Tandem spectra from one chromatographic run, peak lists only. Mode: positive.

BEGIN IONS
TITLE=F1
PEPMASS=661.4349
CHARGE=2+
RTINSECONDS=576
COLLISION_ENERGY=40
1060.779 65
806.564 96
805.550 169
804.549 519
746.482 81
745.479 234
723.170 66
709.626 127
622.482 64
621.488 75
519.324 199
518.322 656
502.327 125
459.248 441
448.971 50
316.529 51
313.274 103
300.974 349
262.082 156
251.274 54
206.055 107
203.009 170
184.074 93
163.016 80
152.606 49
146.982 441
125.000 81
109.101 55
104.107 999
103.092 55
95.086 72
END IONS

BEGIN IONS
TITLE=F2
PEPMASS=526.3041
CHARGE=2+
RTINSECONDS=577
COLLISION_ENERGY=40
949.499 21
948.502 47
846.406 60
845.401 215
636.237 29
577.162 42
534.287 25
533.133 21
526.304 32
262.082 65
213.898 28
213.872 22
203.008 123
198.968 46
180.957 77
162.947 51
146.982 25
105.111 29
104.107 999
86.097 106
END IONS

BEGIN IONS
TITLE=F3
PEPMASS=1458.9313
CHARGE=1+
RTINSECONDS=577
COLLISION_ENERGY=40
519.326 63
518.322 999
459.247 369
313.273 104
301.005 28
300.945 45
146.982 125
104.107 497
END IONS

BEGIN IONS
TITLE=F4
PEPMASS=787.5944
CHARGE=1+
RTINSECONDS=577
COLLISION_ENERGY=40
787.603 42
187.081 22
186.078 170
185.077 253
184.073 999
127.004 25
126.004 21
125.000 198
104.107 21
98.985 24
87.100 53
86.097 245
71.074 23
60.081 48
END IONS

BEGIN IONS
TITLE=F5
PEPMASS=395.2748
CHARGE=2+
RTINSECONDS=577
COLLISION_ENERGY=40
478.330 70
395.275 244
313.203 85
312.221 99
288.159 37
283.660 62
277.154 74
276.652 299
268.149 232
267.647 999
258.642 90
240.100 70
214.940 54
210.968 59
198.968 31
184.073 301
180.957 53
166.543 39
164.545 53
162.947 28
158.039 33
157.537 510
149.540 27
148.532 379
138.530 170
136.532 30
131.002 72
129.524 380
125.000 52
120.519 71
112.991 160
104.107 198
86.097 128
71.086 37
57.071 63
56.966 73
END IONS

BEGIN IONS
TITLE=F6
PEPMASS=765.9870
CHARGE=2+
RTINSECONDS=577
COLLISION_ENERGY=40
1296.185 36
1013.657 87
709.656 76
707.462 999
583.470 443
561.490 82
519.326 84
518.321 588
465.237 29
460.252 50
459.247 343
313.274 65
300.951 215
199.459 34
184.073 42
146.982 981
135.116 29
109.101 49
END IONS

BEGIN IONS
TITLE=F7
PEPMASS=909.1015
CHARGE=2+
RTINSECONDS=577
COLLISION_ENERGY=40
1299.867 91
804.545 187
518.320 330
460.414 62
459.246 189
433.497 61
300.985 155
300.944 157
213.325 999
213.299 469
146.981 177
145.110 67
END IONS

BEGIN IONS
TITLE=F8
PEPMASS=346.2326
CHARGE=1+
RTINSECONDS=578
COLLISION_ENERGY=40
278.246 92
215.256 21
90.977 999
END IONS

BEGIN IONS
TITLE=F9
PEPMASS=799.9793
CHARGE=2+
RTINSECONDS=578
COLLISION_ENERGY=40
1543.154 123
740.472 186
724.386 126
629.129 161
521.303 251
519.295 337
518.321 427
477.200 999
461.205 206
459.250 347
459.184 221
342.105 123
300.957 471
215.397 223
215.374 853
215.353 223
215.337 116
184.074 907
164.512 92
146.981 135
142.948 216
124.999 132
124.937 288
111.153 98
END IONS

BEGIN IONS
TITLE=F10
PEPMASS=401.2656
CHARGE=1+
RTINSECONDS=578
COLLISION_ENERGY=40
401.266 999
300.951 10
217.042 13
217.021 11
123.044 6
END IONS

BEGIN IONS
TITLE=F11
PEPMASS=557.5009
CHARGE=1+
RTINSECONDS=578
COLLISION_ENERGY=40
482.732 35
437.206 27
330.251 22
303.247 36
302.245 999
302.138 30
302.082 21
300.965 143
278.245 106
104.108 93
98.976 31
86.097 28
END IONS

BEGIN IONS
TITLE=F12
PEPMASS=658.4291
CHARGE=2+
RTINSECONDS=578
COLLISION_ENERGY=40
1213.757 48
1212.752 118
932.504 45
815.530 28
814.525 85
658.422 581
628.885 34
599.503 52
518.812 69
518.308 187
503.332 70
502.329 396
478.330 29
449.196 38
443.252 33
402.862 36
359.178 48
337.203 38
319.193 48
300.974 38
216.978 29
214.244 104
214.217 60
210.968 32
198.968 152
184.073 81
181.025 30
180.957 158
163.016 140
162.947 100
154.941 52
136.932 60
125.000 134
105.110 36
104.107 999
95.086 53
END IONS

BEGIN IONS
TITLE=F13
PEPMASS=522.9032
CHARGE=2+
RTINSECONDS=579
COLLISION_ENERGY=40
395.777 38
395.275 141
276.652 28
267.647 76
213.616 25
185.077 47
184.073 999
157.538 67
148.532 51
129.525 32
125.000 117
104.107 58
86.097 150
END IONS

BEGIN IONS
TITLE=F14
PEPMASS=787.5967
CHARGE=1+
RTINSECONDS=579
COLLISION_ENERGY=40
787.597 40
214.841 43
186.078 158
185.077 247
184.073 999
127.004 29
125.000 190
98.985 23
87.100 60
86.097 237
71.074 23
60.081 48
END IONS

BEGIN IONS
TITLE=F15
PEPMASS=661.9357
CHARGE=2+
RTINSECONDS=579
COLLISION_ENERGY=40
917.628 65
806.562 81
805.555 114
804.543 165
745.479 126
661.940 70
548.108 60
518.318 237
502.331 87
474.478 46
459.248 200
356.891 53
300.985 160
300.944 125
282.646 59
262.082 133
234.168 47
213.322 187
213.296 999
203.008 94
184.074 72
163.014 69
146.982 204
129.334 46
125.941 49
104.107 426
94.239 44
END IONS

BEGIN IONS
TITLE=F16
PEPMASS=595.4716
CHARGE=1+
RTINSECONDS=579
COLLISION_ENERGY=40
595.477 21
372.243 33
358.226 139
341.219 49
340.216 999
330.231 129
313.225 36
312.221 691
310.206 47
300.968 40
294.211 111
84.960 375
56.966 34
END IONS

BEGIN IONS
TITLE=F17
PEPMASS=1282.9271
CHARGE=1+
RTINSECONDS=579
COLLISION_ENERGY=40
1282.934 146
787.595 116
786.592 133
785.586 77
784.583 27
499.348 20
498.347 57
497.343 84
496.340 91
186.078 75
185.077 196
184.073 999
125.000 230
105.110 25
104.107 184
98.985 51
END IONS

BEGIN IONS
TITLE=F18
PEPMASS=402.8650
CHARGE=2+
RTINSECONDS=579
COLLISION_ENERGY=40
402.865 570
387.788 42
387.286 143
371.256 156
312.220 55
300.948 21
295.749 32
291.751 21
291.250 86
284.744 55
284.242 195
276.240 30
275.739 297
275.237 999
256.264 36
240.158 48
175.127 26
174.625 170
172.628 37
166.121 61
165.620 440
157.116 46
156.614 318
149.549 92
147.609 71
104.105 36
END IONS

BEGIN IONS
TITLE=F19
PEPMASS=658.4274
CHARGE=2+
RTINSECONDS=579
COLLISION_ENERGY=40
1213.754 64
1212.749 113
814.535 88
658.421 521
599.496 52
518.812 64
518.308 159
503.333 70
502.329 384
449.195 47
443.252 35
403.365 64
402.865 111
359.177 51
337.203 36
321.225 33
319.192 55
303.218 31
300.955 50
275.737 47
275.237 133
210.967 35
198.969 113
184.074 85
181.025 36
180.958 160
165.620 80
163.016 126
162.947 86
156.614 34
154.941 40
136.930 48
125.000 127
105.110 38
104.107 999
95.086 56
END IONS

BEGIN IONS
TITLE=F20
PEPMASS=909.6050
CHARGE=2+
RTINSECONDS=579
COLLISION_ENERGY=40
1300.892 206
1144.958 177
804.536 246
709.753 358
643.272 174
613.476 178
518.320 332
509.690 173
406.917 168
300.957 999
286.990 218
281.144 157
200.415 146
146.981 246
131.415 157
END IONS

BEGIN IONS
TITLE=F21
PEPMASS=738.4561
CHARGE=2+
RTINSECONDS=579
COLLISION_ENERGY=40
815.535 31
814.524 42
717.335 42
696.466 65
695.461 624
635.147 81
615.499 32
598.490 40
597.484 414
576.510 29
575.504 149
499.174 40
496.342 116
439.222 33
437.204 134
433.233 116
426.237 147
337.275 34
337.205 82
319.194 102
313.274 85
306.278 47
300.974 54
293.055 30
213.716 29
213.694 64
213.674 62
184.073 218
164.008 993
145.998 46
125.000 39
123.117 38
121.101 29
120.966 999
109.101 82
104.107 223
END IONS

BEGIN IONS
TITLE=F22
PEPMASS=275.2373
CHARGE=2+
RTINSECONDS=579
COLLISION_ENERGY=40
312.221 58
300.974 42
296.250 13
295.750 56
293.248 17
291.752 35
291.250 111
284.744 41
284.242 189
275.237 999
267.613 15
258.642 28
257.266 13
256.264 29
183.631 18
181.633 21
177.128 22
175.126 32
174.625 254
172.627 70
168.123 15
166.121 64
165.619 537
163.622 37
157.116 38
156.614 307
149.549 30
148.111 11
147.609 99
104.107 16
95.086 12
86.097 15
81.070 14
57.071 30
56.966 85
END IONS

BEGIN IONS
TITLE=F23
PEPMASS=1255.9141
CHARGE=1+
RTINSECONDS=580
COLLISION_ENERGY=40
1255.915 114
761.588 25
760.585 239
518.321 74
497.345 21
496.339 160
459.247 30
185.077 29
184.073 999
125.000 195
104.107 209
98.984 41
END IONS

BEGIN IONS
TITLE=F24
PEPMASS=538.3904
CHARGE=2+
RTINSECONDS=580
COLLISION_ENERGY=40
504.342 57
503.331 179
502.328 985
443.256 76
411.266 42
410.853 37
410.760 157
410.352 33
351.220 97
339.219 47
338.208 98
337.205 799
321.209 42
320.198 153
319.194 999
317.179 36
300.948 34
283.281 81
282.905 106
282.276 73
270.642 44
256.263 53
221.618 33
221.597 29
213.566 36
213.529 121
213.491 35
184.074 59
181.027 32
180.958 42
163.016 158
125.000 117
104.107 136
95.086 45
86.097 370
81.070 45
END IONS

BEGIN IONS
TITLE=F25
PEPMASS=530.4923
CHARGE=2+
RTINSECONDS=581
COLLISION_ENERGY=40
502.330 39
499.174 61
423.378 40
403.366 382
402.865 999
321.227 36
312.221 53
300.980 40
295.751 27
293.247 21
291.250 70
284.745 41
284.242 196
275.738 208
275.237 969
256.264 35
198.974 45
174.625 99
172.627 22
166.121 47
165.619 399
163.622 30
157.116 38
156.614 405
147.609 111
END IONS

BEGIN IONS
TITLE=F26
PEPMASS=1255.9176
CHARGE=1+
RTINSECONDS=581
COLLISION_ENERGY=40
1255.913 114
760.586 248
713.976 22
518.321 73
496.339 157
459.247 33
300.964 71
185.076 26
184.073 999
125.000 197
104.107 231
98.984 39
END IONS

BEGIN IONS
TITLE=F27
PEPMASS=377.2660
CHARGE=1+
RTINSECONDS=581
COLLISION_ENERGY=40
377.266 999
300.970 21
END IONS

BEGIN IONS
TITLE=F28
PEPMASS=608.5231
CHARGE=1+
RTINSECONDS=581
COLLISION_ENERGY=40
571.265 33
541.168 49
442.313 30
437.202 227
354.267 45
353.315 30
353.265 999
300.995 24
300.954 132
278.244 116
217.053 53
217.032 94
217.012 75
216.992 47
184.074 75
164.933 27
160.802 27
104.107 56
64.978 40
62.911 25
57.980 29
END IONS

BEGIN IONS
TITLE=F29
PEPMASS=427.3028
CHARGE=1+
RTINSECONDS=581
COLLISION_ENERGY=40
427.303 999
319.197 5
300.967 8
109.065 7
97.065 8
END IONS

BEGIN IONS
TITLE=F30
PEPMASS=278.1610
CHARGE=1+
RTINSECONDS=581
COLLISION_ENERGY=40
236.013 75
213.857 148
213.832 999
END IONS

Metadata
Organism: Triticum aestivum
MS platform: Thermo Q Exactive HF-X Orbitrap
This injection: strain: Zhoumai 22; material: grain; extract: 80% methanol; method: positive polarity, C18; cultivar: ZM22; chromatography: Reversed phase; Thermo Hypersil GOLD C18 (100 x 2.1mm, 1.9um)
Dataset: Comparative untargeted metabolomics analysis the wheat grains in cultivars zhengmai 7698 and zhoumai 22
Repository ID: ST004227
